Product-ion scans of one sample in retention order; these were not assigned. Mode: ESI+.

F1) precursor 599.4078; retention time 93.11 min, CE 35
High (over 33%): [581.589 507.461]
Mid (8 to 33%): [580.743 563.558 553.416 525.426 419.326 391.238 383.439 299.268 263.126 237.123 221.132 209.205 203.108]
Low (up to 8%): [543.577 523.367 499.428 489.568 441.346 427.359 423.509 401.405 378.333 377.295 369.332 361.208 353.049 319.269 314.157 313.022 281.153 272.712 247.151 233.252 207.084]

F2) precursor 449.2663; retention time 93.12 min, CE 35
High (over 33%): [431.257]
Mid (8 to 33%): [430.442 391.302 337.341]
Low (up to 8%): [432.174 413.158 405.444 403.194 389.396 361.353 347.053 291.251 263.132 245.277 169.030]

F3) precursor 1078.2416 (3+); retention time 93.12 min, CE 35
High (over 33%): [1059.765 1031.276 940.617 862.728 854.779 846.286 729.604 517.665]
Mid (8 to 33%): [1060.754 1035.083 1033.793 1020.025 1009.664 1002.131 991.409 981.100 926.381 900.699 837.476 799.495 785.647 761.308 760.013 727.337 723.846 683.793 681.451 535.367 503.074 477.389 437.639 401.996]
Low (up to 8%): [1017.710 977.503 905.690 621.605]

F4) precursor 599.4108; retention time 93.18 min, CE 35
High (over 33%): [581.496 507.418]
Mid (8 to 33%): [580.579 563.546 441.357 391.350 373.351 299.183 221.211]
Low (up to 8%): [566.336 553.910 538.553 537.386 525.630 506.707 493.452 489.426 469.076 431.471 427.333 425.476 401.316 376.991 364.434 361.355 359.399 355.354 303.252 287.262 263.200 235.025 233.063 225.084 209.034 206.812 203.063]

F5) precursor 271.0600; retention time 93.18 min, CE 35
High (over 33%): [203.016 152.968]
Mid (8 to 33%): [253.285 243.201 229.066 225.097 214.896 145.023]
Low (up to 8%): [230.041 213.120 201.155 193.009 189.185 177.176 163.069 154.084 121.086 118.912]

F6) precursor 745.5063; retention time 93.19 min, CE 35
High (over 33%): [727.184 583.700 468.371 467.323 450.255 449.435]
Mid (8 to 33%): [736.781 727.900 713.346 709.223 699.580 698.008 687.691 684.143 681.631 679.766 657.196 617.497 611.383 604.443 603.358 586.597 567.343 534.246 505.382 498.931 491.187 473.412 469.436 451.296 426.522 425.297 407.433 394.369 389.243 317.176]

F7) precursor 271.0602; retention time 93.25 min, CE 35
High (over 33%): [202.968]
Mid (8 to 33%): [252.993 229.036 225.116 152.994]
Low (up to 8%): [254.093 243.218 229.882 226.167 215.069 212.970 197.090 163.044 159.202 145.026 121.093 119.078]

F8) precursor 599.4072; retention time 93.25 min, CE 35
High (over 33%): [581.462 507.434]
Mid (8 to 33%): [580.395 563.464 553.518 441.493 419.269 265.152 263.249 221.153 207.214]
Low (up to 8%): [545.497 539.429 515.445 501.571 435.357 427.366 401.344 391.357 377.221 373.146 365.376 364.383 289.262 286.332 281.287 277.175 275.149 273.262 261.252 257.173 247.204 239.156 237.253 235.198 229.095]

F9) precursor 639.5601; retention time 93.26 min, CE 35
High (over 33%): [621.760 621.117 579.382 406.818 389.287]
Mid (8 to 33%): [611.453 607.489 597.462 581.510 580.412 519.406 475.256 387.265 371.343 369.309]
Low (up to 8%): [606.761 595.254 593.598 590.773 565.502 563.354 552.935 520.438 511.589 492.008 450.926 429.048 377.294 359.230 318.165 312.928 305.380 299.319 273.165 249.097 208.768]

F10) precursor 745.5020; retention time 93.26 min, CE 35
High (over 33%): [727.370 583.556 468.341 467.412 450.356 449.364]
Mid (8 to 33%): [709.660 704.209 700.008 687.270 685.552 655.534 646.805 604.378 586.917 581.334 562.373 559.607 493.267 451.402 446.472 425.299 407.425 337.344 256.145]
Low (up to 8%): [713.641 686.402 570.472 509.472 477.275 469.391 393.386 357.198 353.395 341.384 321.283]

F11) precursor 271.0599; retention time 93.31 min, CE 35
High (over 33%): [203.002]
Mid (8 to 33%): [253.285 229.053 152.946]
Low (up to 8%): [230.033 225.032 215.005 145.057 119.095]

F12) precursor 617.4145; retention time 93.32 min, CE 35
High (over 33%): [601.447 600.657 599.526 525.519]
Mid (8 to 33%): [582.532 581.481 574.042 572.542 564.361 545.408 519.440 439.539 431.406 419.189 399.493 391.378 383.198 365.267 345.365 313.196 307.048 299.098 293.188 287.086 271.279 261.196 255.053 247.995 247.187 222.265 221.257]
Low (up to 8%): [561.733 559.384 352.760 301.110 275.311]

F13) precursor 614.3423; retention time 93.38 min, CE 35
High (over 33%): [597.222 596.416 595.461]
Mid (8 to 33%): [577.639 569.401 568.653 567.638 553.729 552.914 551.656 539.463 526.602 522.465 521.452 499.654 480.834 478.857 455.251 425.332 410.500 397.351 395.370 369.255 359.173 351.265 267.254 223.194]
Low (up to 8%): [509.414 464.505 437.402 409.502 361.019 337.418 301.230 299.129 243.307]

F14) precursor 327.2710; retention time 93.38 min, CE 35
High (over 33%): [310.327 309.247]
Mid (8 to 33%): [129.050]
Low (up to 8%): [299.351 291.283 282.336 281.335 250.225 249.199 228.100 227.070 214.141 213.046 155.083 142.999 97.045]

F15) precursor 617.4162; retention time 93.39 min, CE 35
High (over 33%): [601.500 600.499 599.553]
Mid (8 to 33%): [582.492 581.296 572.464 564.516 561.418 559.637 538.607 526.603 525.523 490.566 431.358 419.336 414.430 391.348 375.299 373.218 362.652 361.396 353.264 322.779 308.250 307.081 299.258 289.223 254.879 237.178 233.086 221.182]
Low (up to 8%): [562.389 489.288 364.451 271.058 207.190]

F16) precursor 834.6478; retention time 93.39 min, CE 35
High (over 33%): [496.417]
Mid (8 to 33%): [816.637 419.337 339.266]

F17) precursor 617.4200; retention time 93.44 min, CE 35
High (over 33%): [599.415]
Mid (8 to 33%): [598.237 571.300 525.489 524.575 517.317 431.347 377.238 353.229 307.163 221.141]
Low (up to 8%): [600.436 581.772 580.499 563.388 561.219 559.513 558.667 537.749 523.671 497.335 461.251 443.305 411.740 365.201 364.127 363.256 331.351 311.284 299.335 289.299 287.297 285.202 247.238 225.083 193.006]

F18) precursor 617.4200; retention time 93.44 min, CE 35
High (over 33%): [601.449 600.507 599.504 582.531]
Mid (8 to 33%): [573.379 560.685 559.560 537.520 526.531 525.416 449.396 431.275 419.375 383.302 377.403 365.441 307.099 299.338 289.143 281.342 259.303 245.195 233.136 225.240 221.132]
Low (up to 8%): [501.313 490.384 432.498 331.361 311.245 301.213 261.278 251.194 235.210 211.154 181.179]

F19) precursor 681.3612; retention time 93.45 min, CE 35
High (over 33%): [549.159 301.127]
Mid (8 to 33%): [663.526 662.563 595.243 509.439 286.142]
Low (up to 8%): [671.174 664.449 621.551 531.182 516.000 505.327 463.139 433.129 429.482 409.119 395.310]

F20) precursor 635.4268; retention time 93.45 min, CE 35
High (over 33%): [617.480 616.401]
Mid (8 to 33%): [620.146 618.361 599.520 598.614 591.588 577.501 575.961 575.191 573.463 560.883 505.362 500.187 496.199 460.832 451.462 437.201 435.530 433.700 419.458 387.254 379.316 378.663]
Low (up to 8%): [603.161 543.574 536.647 484.521 473.405 463.488 393.434 355.438 352.411 323.237 300.170 223.268]

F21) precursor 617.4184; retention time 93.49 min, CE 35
High (over 33%): [599.501]
Mid (8 to 33%): [598.497 581.386 561.236 559.630 525.580 431.412 307.046 221.074]
Low (up to 8%): [580.700 571.779 570.811 563.728 557.877 543.406 541.394 529.405 524.457 481.511 448.502 441.390 427.401 425.280 397.212 395.358 377.336 375.449 352.873 327.133 323.052 298.873 287.247 233.204 225.210 209.133 181.030]

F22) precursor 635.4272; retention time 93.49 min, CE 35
High (over 33%): [617.415 616.657 575.498]
Mid (8 to 33%): [618.315 615.653 603.582 599.741 599.037 589.570 579.422 576.426 573.401 561.541 544.910 521.579 514.993 477.363 449.381 448.420 437.896 363.421 339.414 338.226 335.312 313.312]
Low (up to 8%): [574.494 535.487 534.825 484.379 444.173 420.377 414.852 406.955 379.407 300.308 291.162]

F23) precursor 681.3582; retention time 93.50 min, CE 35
High (over 33%): [549.103 301.193]
Mid (8 to 33%): [663.580 662.497 595.181 505.292 286.049]
Low (up to 8%): [649.234 637.104 513.517 509.485 433.198 395.127 273.061]

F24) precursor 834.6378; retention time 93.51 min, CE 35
High (over 33%): [496.526]
Mid (8 to 33%): [816.597 419.434 339.390]
Low (up to 8%): [817.423 478.427]

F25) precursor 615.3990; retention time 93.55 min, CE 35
High (over 33%): [599.585]
Mid (8 to 33%): [598.478 561.243 559.631 431.414 306.908]
Low (up to 8%): [581.420 580.537 571.474 557.509 541.324 529.542 525.547 524.489 519.435 499.479 497.442 481.338 459.382 457.479 453.155 395.442 377.393 372.957 365.432 357.371 339.327 327.163 311.067 299.258 279.154 271.292 233.108 225.155 221.201 194.955]

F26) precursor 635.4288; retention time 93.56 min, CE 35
High (over 33%): [617.426 616.500]
Mid (8 to 33%): [618.390 599.397 598.533 589.409 579.372 575.450 574.499 542.215 534.327 506.058 494.980 493.382 473.309 447.357 391.327 357.273 300.185 299.078 291.328 251.017 226.285]
Low (up to 8%): [586.612 572.541 537.717 531.364 483.699 477.276 467.328 450.543 431.266 365.258 307.308 289.127 219.072]

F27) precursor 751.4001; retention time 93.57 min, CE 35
High (over 33%): [733.640 732.705 663.582 659.519 616.538 519.195 501.334]
Mid (8 to 33%): [729.877 721.519 718.284 715.334 714.439 705.378 689.581 661.322 658.646 651.413 632.899 623.706 609.404 607.263 595.556 577.391 574.558 567.292 556.871 521.557 519.805 507.455 497.357 459.545 457.534 447.702 413.458 284.953 274.963]

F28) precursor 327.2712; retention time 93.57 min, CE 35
High (over 33%): [310.217 309.219]
Mid (8 to 33%): [213.174]
Low (up to 8%): [292.253 291.323 282.207 281.231 250.304 249.260 228.124 227.126 214.127 199.208 155.114 142.942 131.076 128.976 110.998 109.029 96.975]

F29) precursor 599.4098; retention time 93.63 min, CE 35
High (over 33%): [581.472 507.433 221.127]
Mid (8 to 33%): [580.541 563.478 543.591 541.498 493.337 489.452 443.521 441.231 427.417 419.394 409.363 401.381 391.349 387.315 377.431 359.336 349.302 343.222 309.247 301.225 299.196 273.336 263.155 249.137 233.140 209.167]
Low (up to 8%): [538.307 499.461 453.343 417.445 331.279 311.274 281.225]

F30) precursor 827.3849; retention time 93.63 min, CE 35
High (over 33%): [695.373 271.045]
Low (up to 8%): [677.440 313.188]

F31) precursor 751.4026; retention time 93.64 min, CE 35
High (over 33%): [733.617 732.706 723.514 715.556 691.798 663.532 507.477]
Mid (8 to 33%): [707.383 705.121 690.746 689.469 649.787 641.824 623.599 621.427 616.392 609.026 607.422 605.340 596.934 585.614 567.534 560.499 553.456 541.696 524.502 519.478 508.620 501.396 477.003 473.666 441.138 434.504 409.343 310.934 248.134]

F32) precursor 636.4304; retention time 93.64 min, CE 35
High (over 33%): [618.547 617.373]
Mid (8 to 33%): [599.264 591.029 589.608 577.242 575.502 573.656 561.792 535.731 521.360 503.604 481.462 468.223 467.344 449.439 448.199 421.373]
Low (up to 8%): [619.565 613.280 600.662 593.525 555.154 533.673 531.730 495.660 492.422 454.215 437.401 425.304 389.329 365.284 343.177 327.301 291.316 221.122]

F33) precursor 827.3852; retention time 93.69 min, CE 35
High (over 33%): [695.338 271.061]
Low (up to 8%): [808.543 677.332 389.363]

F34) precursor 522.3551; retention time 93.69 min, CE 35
High (over 33%): [505.442 504.428 184.019]

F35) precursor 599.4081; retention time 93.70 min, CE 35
High (over 33%): [581.513 507.478 221.073]
Mid (8 to 33%): [580.665 563.395 541.515 441.340 431.506 419.378 391.225 373.450 299.305 273.196 247.190 235.192 233.141]
Low (up to 8%): [567.250 553.309 543.555 538.895 525.602 445.386 443.481 427.416 387.342 377.297 375.390 365.182 311.322 287.324 275.251 271.141 245.231 237.118 223.197 203.112]

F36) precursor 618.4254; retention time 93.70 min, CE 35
High (over 33%): [601.487 600.479 582.431]
Mid (8 to 33%): [583.609 564.458 560.563 526.470 490.365 432.375 431.099 414.345 399.471 383.381 365.369 332.307 271.331 261.126 255.185 237.254 233.209 225.176 221.187 209.148]
Low (up to 8%): [567.438 549.517 419.253 401.378 376.053 361.296 312.278 299.268 281.235 266.273 251.207 247.310 197.230]

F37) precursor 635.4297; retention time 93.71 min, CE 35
High (over 33%): [618.610 617.635 599.573]
Mid (8 to 33%): [619.503 600.519 591.464 578.810 577.603 576.104 574.679 535.482 520.550 519.426 511.569 478.564 476.656 461.294 407.236 353.142 348.163 277.032 253.041 221.113]
Low (up to 8%): [598.824 589.498 562.483 529.947 522.633 501.503 489.500 473.389 379.274 305.163 303.322 247.210 203.214]

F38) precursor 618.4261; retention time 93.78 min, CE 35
High (over 33%): [600.551 599.495 582.546]
Mid (8 to 33%): [581.510 567.415 559.454 490.373 431.386 414.372 391.359 383.285 365.306 311.214 291.328 287.297 273.218 247.235 233.144 225.142 220.985 207.207 181.227]
Low (up to 8%): [564.486 525.442 443.489 429.386 377.382 364.392 337.207 285.308 271.247 263.277 259.328 255.273 223.137 209.238]

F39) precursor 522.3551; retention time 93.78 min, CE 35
High (over 33%): [504.404 184.097]

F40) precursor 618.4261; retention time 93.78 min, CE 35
High (over 33%): [600.441 582.445]
Mid (8 to 33%): [601.531 583.486 567.432 564.417 526.521 490.427 457.454 432.395 431.507 429.435 414.403 401.354 399.418 383.378 365.302 361.393 335.290 299.190 291.096 289.351 285.260 275.234 271.225 270.233 269.270 255.260 233.169 225.234 223.229 221.167 211.194 209.155 207.179 197.109]

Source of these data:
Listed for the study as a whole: Petroselinum crispum, blank sample
Instrument: LTQ-FT (Thermo Fisher Scientific)
Sample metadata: cultivar: Paramount; organism: Petroselinum crispum; tissue: shoot; treatment: cultivation shelf grown, 34S labeled
Project: LC-MS analysis of parsley
Repository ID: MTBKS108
